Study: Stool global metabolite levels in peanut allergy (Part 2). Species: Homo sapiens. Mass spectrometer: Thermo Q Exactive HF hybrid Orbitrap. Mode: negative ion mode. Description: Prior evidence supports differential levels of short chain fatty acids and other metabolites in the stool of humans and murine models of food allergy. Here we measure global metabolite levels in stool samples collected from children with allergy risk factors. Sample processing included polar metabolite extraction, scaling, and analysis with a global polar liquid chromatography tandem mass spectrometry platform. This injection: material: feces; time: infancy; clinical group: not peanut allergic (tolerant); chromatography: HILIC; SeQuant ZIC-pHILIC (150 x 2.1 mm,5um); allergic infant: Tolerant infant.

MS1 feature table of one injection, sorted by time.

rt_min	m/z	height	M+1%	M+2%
6.26	320.675	4.3e4	-	-
6.26	128.034	4.3e4	-	-
6.26	303.072	4.0e4	-	-
6.26	282.102	3.9e4	-	-
6.28	185.045	1.3e5	-	-
6.28	211.061	1.2e5	-	-
6.28	330.086	7.7e4	-	-
6.28	175.024	5.3e4	-	-
6.28	489.154	4.7e4	-	-
6.28	129.054	4.1e4	-	-
6.28	233.989	3.8e4	-	-
6.30	111.019	1.9e5	-	-
6.30	160.007	1.2e5	-	-
6.30	177.040	7.8e4	-	-
6.30	218.044	7.8e4	-	-
6.30	117.055	3.8e4	-	-
6.32	110.957	1.2e5	-	-
6.32	218.045	1.0e5	-	-
6.32	73.006	9.6e4	-	-
6.32	258.146	9.4e4	-	-
6.32	73.021	9.1e4	-	-
6.32	88.039	8.8e4	-	-
6.32	704.225	8.3e4	-	-
6.32	151.040	4.7e4	-	-
6.32	221.093	4.6e4	-	-
6.32	122.967	4.1e4	-	-
6.32	343.118	3.8e4	-	-
6.35	218.996	2.4e5	-	-
6.35	134.046	1.6e5	-	-
6.35	314.067	1.2e5	12	-
6.35	156.066	8.9e4	-	-
6.35	224.057	5.9e4	-	-
6.35	407.167	4.2e4	-	-
6.35	243.135	3.8e4	-	-
6.37	124.007	1.8e5	-	-
6.37	210.088	1.2e5	-	-
6.37	267.124	1.0e5	-	-
6.37	270.109	8.1e4	-	-
6.37	213.124	7.9e4	-	-
6.37	116.071	6.5e4	-	-
